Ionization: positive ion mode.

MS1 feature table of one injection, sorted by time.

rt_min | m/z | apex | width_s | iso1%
18.69 | 146.943 | 1.9e1 | 4 | -
18.69 | 140.991 | 1.1e1 | 6 | -
18.69 | 149.045 | 6.0e0 | 4 | -
18.69 | 451.795 | 3.0e0 | 4 | -
18.70 | 265.878 | 4.0e0 | 5 | -
18.71 | 193.933 | 2.7e1 | 4 | -
18.72 | 111.972 | 6.1e0 | 4 | -
18.73 | 438.774 | 2.0e0 | 5 | -
18.74 | 112.957 | 1.2e1 | 5 | -
18.74 | 102.091 | 6.1e0 | 7 | -
18.75 | 114.073 | 1.0e1 | 3 | -
18.75 | 257.853 | 3.0e0 | 3 | -
18.76 | 103.955 | 2.0e0 | 3 | -
18.77 | 159.968 | 1.5e1 | 4 | -
18.78 | 100.946 | 9.1e0 | 6 | -
18.81 | 163.946 | 1.3e1 | 4 | -
18.82 | 102.091 | 6.1e0 | 7 | -
18.82 | 157.024 | 3.0e0 | 6 | -
18.82 | 145.949 | 3.4e1 | 6 | -
18.82 | 126.961 | 4.1e0 | 4 | -
18.83 | 143.958 | 3.2e1 | 4 | -
18.84 | 111.020 | 4.1e0 | 7 | -
18.85 | 137.959 | 6.1e0 | 3 | -
18.86 | 135.950 | 2.7e1 | 8 | -
18.86 | 163.091 | 7.1e0 | 4 | -
18.87 | 158.967 | 7.7e1 | 15 | -
18.87 | 276.907 | 6.2e0 | 4 | -
18.89 | 118.943 | 4.9e1 | 6 | -
18.90 | 100.932 | 1.1e1 | 5 | -
18.91 | 186.962 | 2.2e1 | 6 | -
18.91 | 112.967 | 8.1e0 | 8 | -
18.91 | 218.871 | 7.1e0 | 5 | -
18.92 | 105.964 | 8.1e0 | 3 | -
18.93 | 111.966 | 8.1e0 | 4 | -
18.95 | 145.936 | 3.7e1 | 8 | -
18.96 | 118.946 | 6.0e1 | 15 | -
18.97 | 140.996 | 3.0e0 | 4 | -
18.98 | 113.966 | 6.8e1 | 19 | -
18.98 | 163.105 | 9.9e0 | 5 | -
18.98 | 144.960 | 8.6e0 | 3 | -
18.98 | 193.947 | 7.5e0 | 4 | -
18.98 | 223.057 | 4.1e0 | 3 | -
18.98 | 159.972 | 1.4e1 | 5 | -
18.99 | 139.032 | 5.1e0 | 5 | -
18.99 | 328.815 | 2.0e0 | 6 | -
19.00 | 111.979 | 6.0e0 | 6 | -
19.01 | 135.951 | 3.3e1 | 3 | -
19.03 | 137.971 | 4.1e0 | 4 | -
19.03 | 415.794 | 3.0e0 | 5 | -
19.04 | 198.928 | 2.0e0 | 5 | -
19.05 | 102.096 | 8.1e0 | 5 | -
19.05 | 101.965 | 4.1e0 | 4 | -
19.06 | 128.025 | 3.0e0 | 5 | -
19.07 | 116.938 | 3.0e0 | 4 | -
19.08 | 213.927 | 3.0e0 | 6 | -
19.09 | 107.949 | 2.2e1 | 5 | -
19.09 | 140.963 | 5.1e0 | 4 | -
19.10 | 163.099 | 1.3e1 | 4 | -
19.10 | 304.860 | 2.0e0 | 7 | -
19.12 | 111.973 | 7.1e0 | 3 | -
19.13 | 117.938 | 4.6e1 | 35 | -
19.13 | 128.947 | 2.6e1 | 9 | -
19.13 | 152.960 | 4.1e0 | 5 | -
19.15 | 115.965 | 6.1e0 | 7 | -
19.15 | 139.971 | 1.4e1 | 4 | -
19.15 | 105.969 | 4.8e0 | 6 | -
19.16 | 159.971 | 1.3e1 | 3 | -
19.17 | 130.968 | 3.8e1 | 3 | -
19.17 | 163.943 | 2.2e1 | 9 | -
19.18 | 146.933 | 1.2e1 | 4 | -
19.19 | 107.954 | 2.1e1 | 6 | -
19.21 | 142.961 | 1.3e1 | 6 | -
19.25 | 147.936 | 5.1e0 | 4 | -
19.26 | 139.029 | 9.3e0 | 5 | -
19.26 | 126.973 | 2.0e0 | 4 | -
19.26 | 145.939 | 5.2e1 | 11 | -
19.26 | 112.959 | 6.1e0 | 5 | -
19.27 | 164.964 | 3.0e0 | 6 | -
19.28 | 118.943 | 3.9e1 | 6 | -
19.28 | 140.952 | 3.0e0 | 4 | -
19.29 | 223.069 | 5.1e0 | 4 | -
19.29 | 147.949 | 4.1e0 | 5 | -
19.30 | 100.946 | 6.7e0 | 5 | -
19.31 | 105.933 | 2.0e0 | 4 | -
19.32 | 140.994 | 1.0e1 | 7 | -
19.35 | 118.947 | 4.4e1 | 4 | -
19.35 | 131.985 | 3.8e0 | 5 | -
19.36 | 130.968 | 3.5e1 | 9 | -
19.36 | 159.961 | 1.1e1 | 5 | -
19.37 | 129.047 | 8.1e0 | 3 | -
19.37 | 276.903 | 5.1e0 | 7 | -
19.37 | 113.969 | 4.2e1 | 3 | -
19.37 | 195.921 | 6.1e0 | 4 | -
19.37 | 152.969 | 2.0e0 | 3 | -
19.38 | 258.888 | 1.6e1 | 4 | -
19.38 | 236.941 | 7.1e0 | 4 | -
19.40 | 156.970 | 9.1e0 | 3 | -
19.40 | 196.915 | 2.0e0 | 4 | -
19.42 | 158.968 | 8.6e1 | 6 | -
19.43 | 114.090 | 4.1e0 | 4 | -
